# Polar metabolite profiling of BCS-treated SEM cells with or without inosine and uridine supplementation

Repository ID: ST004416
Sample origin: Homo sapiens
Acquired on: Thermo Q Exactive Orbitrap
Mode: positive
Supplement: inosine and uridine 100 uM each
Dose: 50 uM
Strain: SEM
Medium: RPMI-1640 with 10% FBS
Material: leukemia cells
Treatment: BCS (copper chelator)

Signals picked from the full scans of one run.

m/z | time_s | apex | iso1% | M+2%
727.462 | 118 | 1.2e6 | - | -
445.035 | 118 | 1.2e6 | - | -
713.948 | 118 | 1.2e6 | 44 | -
750.539 | 118 | 1.1e6 | 48 | -
702.498 | 118 | 1.1e6 | - | -
704.524 | 118 | 1.1e6 | 50 | -
779.485 | 118 | 1.0e6 | - | -
749.976 | 118 | 9.7e5 | - | -
426.306 | 118 | 8.8e5 | - | -
442.037 | 119 | 8.7e7 | 18 | -
760.582 | 119 | 4.3e7 | 47 | 14
393.285 | 119 | 1.5e7 | 22 | -
376.259 | 119 | 6.1e6 | - | -
406.999 | 119 | 4.1e6 | 20 | -
653.426 | 119 | 3.6e6 | 33 | -
806.568 | 119 | 3.4e6 | 51 | -
730.536 | 119 | 2.4e6 | 44 | -
918.597 | 119 | 1.6e6 | - | -
87.399 | 119 | 1.5e6 | - | -
866.034 | 119 | 1.5e6 | 54 | 35
557.346 | 119 | 1.4e6 | 55 | -
352.159 | 119 | 1.2e6 | - | -
343.187 | 119 | 9.7e5 | - | -
831.545 | 119 | 8.6e5 | - | -
703.573 | 120 | 1.2e7 | 45 | 12
746.568 | 120 | 4.7e6 | 45 | 14
734.566 | 120 | 4.5e6 | 42 | 12
746.604 | 120 | 4.2e6 | 48 | 27
752.556 | 120 | 2.7e6 | - | -
434.312 | 120 | 2.3e6 | 30 | -
84.508 | 120 | 2.2e6 | - | -
769.554 | 120 | 2.2e6 | - | -
774.597 | 120 | 2.1e6 | - | -
184.073 | 120 | 2.0e6 | - | -
701.556 | 120 | 1.6e6 | - | -
707.540 | 120 | 1.5e6 | - | -
826.497 | 120 | 1.5e6 | 59 | -
724.526 | 120 | 1.4e6 | 60 | -
84.620 | 120 | 9.9e5 | - | -
474.009 | 121 | 1.0e7 | 22 | 11
425.010 | 121 | 3.7e6 | 18 | -
513.320 | 121 | 2.3e6 | 54 | -
782.974 | 121 | 2.0e6 | 59 | -
870.993 | 121 | 1.8e6 | 43 | 28
661.423 | 121 | 9.4e5 | - | -
531.325 | 121 | 8.9e5 | - | -
444.031 | 123 | 6.8e6 | - | -
446.992 | 123 | 5.1e6 | 22 | -
487.298 | 123 | 2.0e6 | - | -
557.011 | 123 | 1.8e6 | - | -
378.968 | 123 | 1.5e6 | - | -
469.293 | 123 | 1.2e6 | - | -
788.613 | 124 | 2.1e7 | 47 | 13
694.420 | 124 | 9.4e6 | 71 | -
768.551 | 124 | 4.5e6 | - | -
498.310 | 124 | 2.9e6 | 78 | -
868.508 | 124 | 2.5e6 | 39 | 24
744.552 | 124 | 2.4e6 | 48 | -
804.486 | 124 | 2.0e6 | 83 | -
542.671 | 124 | 1.9e6 | 51 | -
483.969 | 124 | 1.7e6 | - | -
772.619 | 124 | 1.6e6 | - | -
377.262 | 124 | 1.4e6 | - | -
774.634 | 124 | 1.4e6 | 54 | -
509.312 | 124 | 1.4e6 | 57 | -
753.559 | 124 | 1.4e6 | 49 | -
862.624 | 124 | 1.2e6 | 51 | -
770.563 | 124 | 1.1e6 | - | -
87.623 | 124 | 9.0e5 | - | -
650.395 | 125 | 1.1e7 | 63 | -
672.408 | 125 | 9.7e6 | 68 | -
606.369 | 125 | 9.0e6 | 59 | -
716.433 | 125 | 7.8e6 | 63 | -
584.356 | 125 | 6.7e6 | 30 | 14
738.446 | 125 | 6.4e6 | 63 | -
760.459 | 125 | 4.5e6 | 73 | -
824.483 | 125 | 3.7e6 | - | -
782.471 | 125 | 2.9e6 | - | -
696.436 | 125 | 2.5e6 | - | -
814.629 | 125 | 2.3e6 | 52 | 26
524.371 | 125 | 1.9e6 | 32 | -
740.463 | 125 | 1.6e6 | - | -
912.535 | 125 | 1.3e6 | 47 | -
813.681 | 125 | 1.2e6 | 46 | -
720.587 | 125 | 1.1e6 | - | -
384.295 | 125 | 9.4e5 | - | -
628.381 | 126 | 9.9e6 | 63 | -
421.259 | 126 | 5.6e6 | 37 | -
780.456 | 126 | 5.1e6 | 41 | -
652.410 | 126 | 3.7e6 | - | -
465.285 | 126 | 3.2e6 | 49 | -
527.661 | 126 | 2.6e6 | 87 | -
468.959 | 126 | 1.6e6 | - | -
462.966 | 126 | 1.3e6 | - | -
784.488 | 126 | 1.0e6 | - | -
390.732 | 126 | 8.6e5 | - | -
470.068 | 127 | 1.3e7 | 19 | 8
736.431 | 127 | 7.3e6 | 37 | -
399.247 | 127 | 6.4e6 | 33 | -
562.343 | 127 | 5.6e6 | - | -
443.272 | 127 | 4.3e6 | 42 | -
483.634 | 127 | 2.2e6 | - | -
542.336 | 127 | 2.1e6 | - | -
368.719 | 127 | 1.3e6 | 40 | -
571.686 | 127 | 1.2e6 | 89 | -
401.261 | 127 | 1.1e6 | 54 | -
423.274 | 127 | 1.0e6 | - | -
584.857 | 128 | 4.1e6 | 49 | -
512.985 | 128 | 2.8e6 | - | -
518.318 | 128 | 2.6e6 | 51 | -
379.248 | 128 | 1.8e6 | - | -
312.325 | 128 | 1.6e6 | - | -
825.486 | 128 | 1.4e6 | - | -
496.339 | 128 | 1.4e6 | - | -
346.706 | 128 | 1.2e6 | - | -
329.004 | 128 | 1.1e6 | - | -
335.105 | 130 | 5.1e6 | 17 | -
377.233 | 130 | 4.6e6 | 36 | -
160.043 | 130 | 4.0e6 | - | -
540.330 | 130 | 3.9e6 | 59 | -
355.219 | 130 | 2.2e6 | - | -
357.235 | 130 | 1.3e6 | 35 | -
487.801 | 130 | 1.2e6 | - | -
226.180 | 131 | 2.7e7 | 13 | -
244.190 | 131 | 1.5e7 | 15 | -
648.379 | 131 | 1.2e7 | 34 | -
692.404 | 131 | 1.0e7 | 35 | -
564.358 | 131 | 5.7e6 | 28 | -
608.385 | 131 | 4.9e6 | 24 | -
651.398 | 131 | 3.2e6 | - | -
176.070 | 131 | 1.9e6 | - | -
180.175 | 131 | 1.0e6 | - | -
474.291 | 131 | 8.7e5 | - | -
604.353 | 132 | 1.2e7 | 31 | -
562.844 | 132 | 3.1e6 | 39 | -
496.303 | 132 | 1.7e6 | - | -
198.185 | 132 | 1.4e6 | - | -
327.007 | 132 | 1.1e6 | - | -
208.169 | 132 | 9.9e5 | - | -
560.327 | 134 | 9.3e6 | 30 | -
212.164 | 134 | 7.3e6 | 13 | -
230.175 | 134 | 3.5e6 | 13 | -
520.333 | 135 | 5.2e6 | 24 | -
476.306 | 135 | 4.7e6 | 23 | -
516.301 | 136 | 6.9e6 | 26 | -
432.280 | 136 | 3.7e6 | 19 | -
149.060 | 136 | 3.1e6 | 11 | -
240.162 | 136 | 1.3e6 | - | -
472.275 | 138 | 4.2e6 | 23 | -
216.159 | 138 | 1.4e6 | - | -
241.170 | 139 | 6.7e6 | 25 | -
198.149 | 139 | 4.8e6 | 11 | -
388.253 | 139 | 3.0e6 | 18 | -
343.295 | 139 | 2.3e6 | 19 | -
428.248 | 139 | 2.1e6 | 21 | -
251.185 | 139 | 1.6e6 | - | -
309.227 | 139 | 1.4e6 | - | -
216.196 | 139 | 1.1e6 | - | -
163.075 | 139 | 1.1e6 | - | -
214.180 | 139 | 1.0e6 | - | -
260.185 | 139 | 8.7e5 | - | -
344.227 | 140 | 2.6e6 | 16 | -
258.169 | 140 | 8.8e5 | - | -
193.143 | 141 | 8.7e5 | - | -
300.201 | 142 | 1.9e6 | - | -
283.175 | 142 | 1.3e6 | - | -
239.066 | 144 | 1.0e7 | 9 | -
184.133 | 146 | 1.1e6 | - | -
239.149 | 147 | 8.2e6 | 11 | -
521.083 | 148 | 5.7e6 | 28 | 8
256.175 | 148 | 1.7e6 | - | -
238.082 | 148 | 9.4e5 | - | -
195.123 | 153 | 8.9e6 | 9 | -
114.091 | 156 | 2.5e6 | - | -
167.081 | 157 | 7.4e6 | 9 | -
121.076 | 157 | 1.1e6 | - | -
188.128 | 157 | 1.0e6 | - | -
170.117 | 158 | 3.0e6 | 12 | -
149.071 | 158 | 9.4e5 | - | -
142.123 | 161 | 1.0e6 | - | -
84.508 | 163 | 1.1e6 | - | -
151.096 | 164 | 3.9e6 | 9 | -
170.045 | 166 | 3.0e6 | - | -
188.055 | 171 | 1.7e6 | - | -
246.170 | 172 | 1.1e6 | - | -
155.081 | 174 | 1.1e6 | - | -
477.950 | 177 | 3.9e6 | - | -
878.876 | 178 | 1.2e6 | 38 | 42
466.907 | 179 | 2.5e6 | 15 | 19
123.055 | 180 | 3.1e6 | 8 | -
873.920 | 180 | 1.2e6 | - | -
450.933 | 181 | 1.0e7 | 18 | 12
353.116 | 182 | 1.8e6 | - | -
102.055 | 182 | 1.0e6 | - | -
445.952 | 184 | 9.9e5 | - | -
232.154 | 185 | 7.8e6 | 12 | -
165.048 | 185 | 1.2e6 | - | -
289.091 | 186 | 9.5e6 | 14 | 2
127.039 | 186 | 8.0e6 | 7 | -
448.976 | 187 | 3.0e6 | - | -
445.977 | 190 | 1.4e8 | 17 | 13
257.076 | 190 | 1.8e7 | 11 | -
410.940 | 190 | 2.2e6 | 15 | 14
502.040 | 190 | 8.9e5 | - | -
185.092 | 192 | 1.5e7 | 10 | -
220.118 | 192 | 1.2e7 | - | -
648.461 | 192 | 3.4e6 | - | -
239.066 | 194 | 9.1e6 | 11 | -
221.121 | 195 | 1.3e6 | 10 | -
170.081 | 199 | 3.0e6 | 9 | -
343.113 | 200 | 2.4e6 | 18 | -
649.464 | 200 | 1.0e6 | - | -
113.071 | 207 | 9.0e5 | - | -
130.159 | 212 | 2.5e6 | - | -
129.104 | 215 | 1.3e6 | - | -
180.087 | 219 | 6.2e6 | 8 | -
143.081 | 223 | 1.8e6 | - | -
120.081 | 224 | 4.5e6 | - | -
143.081 | 226 | 2.2e6 | 8 | -
118.086 | 226 | 1.6e6 | - | -
130.159 | 227 | 2.6e6 | - | -
114.066 | 227 | 1.7e6 | - | -
136.062 | 228 | 7.8e6 | 6 | -
166.086 | 232 | 1.3e7 | 9 | 1
120.081 | 232 | 6.2e6 | 8 | -
176.113 | 233 | 2.3e7 | 0 | 1
129.105 | 233 | 1.3e7 | - | -
175.110 | 233 | 2.1e6 | - | -
128.101 | 233 | 1.2e6 | - | -
126.101 | 233 | 1.1e6 | - | -
114.066 | 234 | 3.3e6 | 6 | -
117.085 | 235 | 3.9e6 | 4 | -
172.106 | 235 | 1.7e6 | - | -
120.081 | 236 | 6.3e6 | - | -
289.055 | 236 | 5.6e6 | 12 | 2
130.159 | 240 | 3.0e6 | - | -
130.159 | 249 | 3.5e6 | - | -
137.046 | 251 | 1.8e6 | - | -
86.096 | 254 | 4.4e6 | - | -
812.976 | 255 | 1.9e6 | - | -
139.119 | 257 | 1.1e7 | - | -
86.096 | 258 | 5.2e6 | - | -
130.159 | 258 | 4.0e6 | - | -
204.123 | 258 | 3.7e6 | 11 | -
92.110 | 258 | 2.5e6 | - | -
148.060 | 258 | 2.4e6 | - | -
137.046 | 262 | 4.8e6 | 6 | -
413.977 | 262 | 2.0e6 | 11 | -
414.005 | 266 | 2.4e8 | 18 | 8
809.977 | 266 | 2.4e7 | 35 | 24
132.102 | 266 | 1.8e7 | - | -
139.119 | 266 | 1.1e7 | - | -
378.968 | 266 | 3.1e6 | - | -
148.060 | 266 | 2.6e6 | 7 | -
120.065 | 266 | 2.6e6 | - | -
173.092 | 266 | 1.9e6 | - | -
222.097 | 266 | 1.8e6 | - | -
89.997 | 266 | 1.1e6 | - | -
132.102 | 272 | 1.7e7 | - | -
139.119 | 272 | 1.1e7 | - | -
202.071 | 272 | 1.6e6 | - | -
192.087 | 273 | 3.1e6 | 9 | -
413.982 | 276 | 2.4e6 | - | -
187.180 | 277 | 3.3e6 | 11 | -
92.110 | 278 | 2.9e6 | - | -
86.096 | 279 | 6.1e6 | - | -
130.159 | 281 | 7.2e6 | - | -
89.997 | 281 | 8.9e5 | - | -
86.096 | 284 | 6.3e6 | - | -
132.102 | 285 | 2.1e7 | - | -
139.119 | 285 | 1.3e7 | - | -
129.105 | 286 | 1.9e6 | - | -
415.097 | 287 | 9.2e5 | 22 | -
118.086 | 291 | 3.4e7 | 6 | -
132.102 | 291 | 3.0e7 | 0 | -
139.119 | 291 | 1.9e7 | 0 | 1
86.096 | 291 | 1.0e7 | 5 | -
92.110 | 291 | 4.8e6 | - | -
133.105 | 291 | 2.1e6 | 4 | -
138.116 | 291 | 8.7e5 | - | -
263.076 | 292 | 3.4e6 | 10 | -
245.065 | 292 | 1.7e6 | - | -
156.072 | 293 | 1.0e7 | - | -
86.096 | 293 | 8.9e6 | - | -
124.087 | 294 | 3.1e6 | 6 | -
127.061 | 295 | 1.5e6 | 8 | 6
137.046 | 300 | 1.2e6 | - | -
150.058 | 302 | 1.3e7 | 5 | 5
104.053 | 302 | 9.1e5 | - | -
109.063 | 303 | 1.7e6 | - | -
216.134 | 303 | 1.1e6 | - | -
133.032 | 304 | 5.5e6 | 6 | 5
188.071 | 304 | 3.9e6 | - | -
205.097 | 304 | 2.9e6 | 12 | -
158.068 | 304 | 1.2e6 | - | -
155.069 | 304 | 1.2e6 | - | -
199.107 | 304 | 1.0e6 | - | -
156.072 | 306 | 2.7e7 | - | -
138.048 | 306 | 9.9e6 | - | -
203.103 | 309 | 2.6e6 | 8 | -
102.055 | 315 | 1.5e7 | - | -
130.159 | 323 | 9.2e6 | 9 | -
185.092 | 323 | 4.0e6 | 9 | -
102.055 | 324 | 2.9e7 | - | -
516.038 | 324 | 1.4e6 | 21 | -
306.098 | 325 | 8.7e5 | 13 | -
121.069 | 326 | 1.2e6 | - | -
102.055 | 330 | 3.3e7 | - | -
120.065 | 330 | 2.5e7 | - | -
84.044 | 330 | 1.0e6 | - | -
143.081 | 333 | 1.0e6 | - | -
102.055 | 338 | 3.1e7 | 5 | -
160.133 | 340 | 4.7e6 | 10 | -
178.123 | 341 | 2.6e6 | 13 | -
192.050 | 342 | 6.7e6 | 7 | 1
222.097 | 347 | 1.1e7 | 9 | -
77.091 | 347 | 2.3e6 | - | -
418.960 | 348 | 9.9e6 | 16 | 8
124.100 | 348 | 7.4e6 | - | -
72.081 | 348 | 1.2e6 | 7 | -
102.128 | 349 | 9.1e5 | - | -
117.074 | 355 | 9.3e6 | 3 | -
116.103 | 355 | 8.9e5 | - | -
102.128 | 356 | 1.8e6 | 9 | -
116.070 | 358 | 1.8e8 | 0 | -
122.084 | 358 | 2.0e7 | - | -
117.074 | 358 | 1.1e7 | 2 | 1
70.065 | 358 | 4.8e6 | 6 | -
116.066 | 360 | 1.3e6 | - | -
75.076 | 361 | 1.1e6 | - | -
158.154 | 362 | 2.1e6 | 11 | -
230.186 | 362 | 1.5e6 | 11 | -
171.149 | 363 | 1.8e6 | - | -
116.067 | 363 | 1.2e6 | - | -
116.104 | 363 | 9.1e5 | - | -
434.935 | 366 | 1.8e6 | - | -
836.913 | 366 | 1.4e6 | 42 | -
814.932 | 367 | 5.8e6 | 35 | 23
165.051 | 368 | 1.2e6 | 12 | 15
88.112 | 368 | 1.2e6 | - | -
461.358 | 368 | 1.1e6 | - | -
130.123 | 369 | 3.7e6 | 7 | -
176.128 | 373 | 1.1e6 | 13 | 22
257.076 | 374 | 1.5e6 | - | -
390.119 | 374 | 1.3e6 | 18 | -
130.050 | 375 | 1.3e6 | - | -
282.083 | 375 | 1.1e6 | 12 | -
120.065 | 376 | 1.3e7 | - | -
136.076 | 378 | 3.4e6 | - | -
74.096 | 378 | 2.4e6 | 5 | -
206.102 | 379 | 2.8e6 | 8 | -
275.087 | 379 | 2.5e6 | 13 | -
139.050 | 379 | 1.5e6 | - | -
319.063 | 379 | 1.1e6 | 12 | -
194.048 | 379 | 9.0e5 | - | -
185.092 | 379 | 8.9e5 | - | -
322.076 | 381 | 1.3e6 | 12 | -
170.092 | 381 | 1.1e6 | - | -
217.082 | 381 | 1.0e6 | - | -
263.076 | 382 | 1.1e8 | 11 | 2
245.065 | 382 | 3.3e7 | 12 | 1
378.139 | 382 | 1.1e7 | 15 | 3
285.057 | 382 | 5.4e6 | - | -
115.039 | 382 | 5.2e6 | 6 | -
145.099 | 382 | 4.5e6 | - | -
382.134 | 382 | 4.0e6 | 17 | 3
165.055 | 382 | 3.8e6 | 11 | -
444.149 | 382 | 2.5e6 | 21 | -
442.099 | 382 | 1.7e6 | 15 | -
227.055 | 382 | 1.7e6 | - | -
279.070 | 382 | 1.5e6 | 12 | -
173.056 | 382 | 1.2e6 | - | -
123.044 | 382 | 1.2e6 | 8 | -
321.128 | 382 | 1.0e6 | 14 | -
384.152 | 382 | 1.0e6 | 12 | -
127.076 | 382 | 8.8e5 | - | -
192.108 | 383 | 2.2e7 | - | -
182.081 | 383 | 1.5e7 | 11 | -
162.112 | 383 | 1.5e7 | 8 | -
174.085 | 383 | 5.0e6 | - | -
136.076 | 383 | 4.1e6 | 8 | -
454.177 | 383 | 3.7e6 | 12 | -
188.101 | 383 | 1.4e6 | - | -
399.145 | 383 | 9.8e5 | - | -
221.113 | 383 | 8.7e5 | - | -
146.117 | 384 | 3.6e6 | 8 | -
261.060 | 384 | 1.9e6 | 11 | 39
128.071 | 384 | 1.5e6 | 8 | 108
191.105 | 384 | 1.4e6 | - | -
327.103 | 385 | 1.6e6 | 15 | -
197.044 | 385 | 1.3e6 | - | -
190.035 | 386 | 7.2e6 | - | -
225.071 | 386 | 7.0e6 | 7 | -
208.045 | 386 | 4.7e6 | 6 | -
144.029 | 386 | 2.0e6 | 8 | -
189.087 | 386 | 1.1e6 | - | -
230.027 | 390 | 5.3e6 | 8 | 2
307.065 | 391 | 3.6e6 | 14 | -
289.055 | 391 | 1.2e6 | 14 | -
249.108 | 392 | 1.1e6 | 11 | -
